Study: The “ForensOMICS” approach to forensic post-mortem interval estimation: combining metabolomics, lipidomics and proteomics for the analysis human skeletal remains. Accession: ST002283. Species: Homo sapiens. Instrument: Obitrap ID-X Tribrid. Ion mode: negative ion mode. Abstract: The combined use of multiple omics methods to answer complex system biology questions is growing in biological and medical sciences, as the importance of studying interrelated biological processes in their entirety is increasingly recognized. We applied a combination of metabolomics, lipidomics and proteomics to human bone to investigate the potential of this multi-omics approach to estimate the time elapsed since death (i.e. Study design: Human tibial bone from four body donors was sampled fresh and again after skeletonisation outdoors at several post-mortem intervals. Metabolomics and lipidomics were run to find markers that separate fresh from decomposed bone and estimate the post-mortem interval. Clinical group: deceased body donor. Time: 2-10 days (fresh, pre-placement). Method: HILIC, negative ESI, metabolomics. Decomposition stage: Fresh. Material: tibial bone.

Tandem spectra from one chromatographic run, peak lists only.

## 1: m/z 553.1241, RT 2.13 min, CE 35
Peak m/z	Int.
100.9330	36
158.9746	21
197.1172	23
225.0063	100
420.7946	18
440.4334	23
441.3048	19
442.3760	19
500.6575	18
522.4953	17

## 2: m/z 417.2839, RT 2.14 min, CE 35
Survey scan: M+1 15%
Peak m/z	Int.
84.0085	87
99.9809	65
179.9221	73
188.8473	85
281.2472	100
382.3022	61
388.0639	67

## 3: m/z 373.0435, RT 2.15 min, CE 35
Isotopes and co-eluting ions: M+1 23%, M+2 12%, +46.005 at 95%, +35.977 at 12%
Peak m/z	Int.
96.9886	27
124.9629	25
142.8159	26
174.9552	40
225.0066	38
317.9703	23
357.0124	100
359.2843	26

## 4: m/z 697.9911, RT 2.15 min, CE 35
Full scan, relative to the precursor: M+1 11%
Peak m/z	Int.
105.8602	89
141.9389	68
257.1884	74
297.3109	79
384.4256	86
400.7430	83
414.2670	77
489.2640	100
637.7720	87
653.1226	81

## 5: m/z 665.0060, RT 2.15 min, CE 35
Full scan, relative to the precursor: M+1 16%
Peak m/z	Int.
84.9901	100
87.0082	83
173.0062	46
293.8908	34
333.8621	31
343.3085	38
363.7121	29
546.7297	30
655.1866	33

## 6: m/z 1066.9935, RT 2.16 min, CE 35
Peak m/z	Int.
102.9370	54
120.8444	64
139.8504	72
216.8596	76
229.8823	84
490.9073	85
609.3622	85
864.2605	98
946.7049	93
952.6309	100

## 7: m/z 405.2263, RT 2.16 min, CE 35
Peak m/z	Int.
86.0721	6
105.8530	6
135.9609	6
308.3615	5
313.2556	9
331.2659	100
359.2591	7

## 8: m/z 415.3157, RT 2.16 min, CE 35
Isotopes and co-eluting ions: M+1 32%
Peak m/z	Int.
102.0554	100
110.8462	73
205.7731	74
232.1366	87
361.0956	80
382.7350	75

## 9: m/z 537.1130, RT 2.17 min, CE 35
Peak m/z	Int.
89.0238	10
112.9848	32
147.9730	10
180.9716	14
208.1446	10
223.0273	100
239.0589	28
248.9594	13
273.8036	10
418.0656	10

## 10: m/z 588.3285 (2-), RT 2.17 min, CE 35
Peak m/z	Int.
142.2751	4
161.6683	4
173.4036	53
173.4131	10
223.8525	4
224.0681	8
225.0730	4
256.1445	5
265.1365	4
282.0154	5
303.2310	59
321.1841	5
469.3496	5
528.3075	100
565.9260	5
588.3277	6
627.9390	5
760.0298	5

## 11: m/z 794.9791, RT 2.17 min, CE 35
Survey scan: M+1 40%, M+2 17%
Peak m/z	Int.
100.9329	100
113.9284	18
115.9201	28
116.0071	19
122.9398	23
158.9743	90
194.1140	27
196.9590	26
219.9283	36
274.0423	30
454.4911	32
472.2006	35
637.9849	32

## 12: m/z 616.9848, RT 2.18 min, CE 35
Peak m/z	Int.
78.8772	9
84.9901	73
113.9448	9
115.0306	9
163.1257	12
189.9666	9
252.3118	9
273.8024	11
284.9530	11
375.2383	13
462.2865	18
480.2957	100
481.2974	19
536.1053	9
554.3174	11
570.3455	48
571.3477	30

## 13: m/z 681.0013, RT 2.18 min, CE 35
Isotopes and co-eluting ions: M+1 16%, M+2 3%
Peak m/z	Int.
84.9900	100
127.0447	2
155.1680	2
170.9899	27
273.7955	2
598.0917	2
616.9849	3

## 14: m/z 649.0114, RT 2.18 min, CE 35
Peak m/z	Int.
104.9531	33
128.9383	35
157.0109	100
237.0683	28
240.2039	28
251.2244	29
278.3043	33
340.1936	29
478.2292	34
633.5029	29

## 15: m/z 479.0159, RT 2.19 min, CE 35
Peak m/z	Int.
103.8543	100
120.1134	78
181.9838	81
192.9423	83
214.1677	81
232.9082	74
435.3460	92

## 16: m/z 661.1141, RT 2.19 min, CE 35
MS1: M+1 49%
Peak m/z	Int.
91.0214	92
225.0068	81
225.0241	60
227.0043	55
291.0652	55
299.0263	72
301.0218	85
335.9582	51
337.6606	52
349.0040	53
615.3938	100

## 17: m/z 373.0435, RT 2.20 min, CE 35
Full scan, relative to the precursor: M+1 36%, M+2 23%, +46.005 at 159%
Peak m/z	Int.
105.9220	26
123.8680	23
174.9556	34
225.0066	56
273.7292	21
293.3498	23
334.2682	21
357.0127	100
373.0440	34

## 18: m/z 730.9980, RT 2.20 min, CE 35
Peak m/z	Int.
94.0003	9
105.8663	14
134.9877	100
191.0088	11
220.9877	29
254.9181	16
292.8618	10
310.9906	11
350.0908	11
351.2220	12
394.2292	11
398.7331	10
462.2873	16
485.6581	12
552.3370	30
565.7742	10
622.6526	10
684.4345	33

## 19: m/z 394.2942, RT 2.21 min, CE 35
Peak m/z	Int.
80.4403	17
85.5265	16
101.4509	17
106.5769	18
110.5516	19
139.0370	19
155.0145	17
173.4029	100
173.4117	36
218.5766	20
276.8596	18

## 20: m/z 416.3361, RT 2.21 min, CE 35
Peak m/z	Int.
84.0085	100
88.9471	26
118.0298	28
182.2292	27
193.8764	31
199.2543	24
203.7958	23
227.7731	28

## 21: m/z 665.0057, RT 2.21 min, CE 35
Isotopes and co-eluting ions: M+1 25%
Peak m/z	Int.
84.9902	100
87.0082	99
108.0939	49
161.1412	48
173.0058	82
181.8825	51
298.8987	53
617.1498	50

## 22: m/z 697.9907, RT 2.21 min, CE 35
Peak m/z	Int.
274.2862	90
281.0794	95
295.3496	100
305.1310	93
638.2356	86
677.4866	90

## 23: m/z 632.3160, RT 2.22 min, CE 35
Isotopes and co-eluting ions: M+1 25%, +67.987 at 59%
Peak m/z	Int.
78.0233	19
112.9850	100
117.9706	14
127.1632	16
175.1136	17
193.9387	15
241.9340	17
248.0667	16
424.6685	16
608.3462	16

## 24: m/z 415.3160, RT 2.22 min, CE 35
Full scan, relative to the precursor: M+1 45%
Peak m/z	Int.
123.5437	34
123.9014	24
144.6717	30
172.9413	27
173.4017	75
173.4105	100
237.0055	23

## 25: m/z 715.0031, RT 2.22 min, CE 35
Peak m/z	Int.
104.9994	73
112.9854	26
121.8680	25
134.9876	100
187.2242	22
219.9990	22
241.2197	21
344.2167	23
374.3056	19
533.5093	20
620.5616	21
641.1725	20

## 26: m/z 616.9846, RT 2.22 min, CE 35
Peak m/z	Int.
84.9900	44
105.9468	9
198.8251	9
248.9104	9
249.3134	8
375.2369	26
480.2955	100
481.2973	40
548.4158	9
554.3134	14
570.3453	44
571.3475	28

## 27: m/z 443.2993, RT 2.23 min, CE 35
Peak m/z	Int.
68.0549	32
69.0528	29
83.0498	31
100.1013	30
102.9562	100
105.9108	36
110.9751	55
112.9852	46
127.0162	36
127.0216	30
154.1908	30
180.8290	34
187.1422	31
238.9306	45
241.2166	40
279.7657	38

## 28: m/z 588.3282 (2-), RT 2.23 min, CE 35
Peak m/z	Int.
110.0305	6
123.5647	6
147.2930	7
147.3014	13
147.3109	24
147.3211	16
147.3306	8
147.3393	9
163.8759	6
173.4047	51
207.5716	7
303.2314	58
456.3907	8
528.3076	100
588.3259	10
720.8423	9
745.1684	8
886.7379	8

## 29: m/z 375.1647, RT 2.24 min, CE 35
Peak m/z	Int.
90.9239	25
97.9559	26
102.9562	100
105.0526	26
112.9849	30
160.9150	28
260.8817	38
280.2440	29
329.1597	51

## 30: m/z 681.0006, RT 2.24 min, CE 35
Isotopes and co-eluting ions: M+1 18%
Peak m/z	Int.
84.9900	100
123.9450	9
170.9899	44
322.0865	10
592.9705	11
658.7837	11
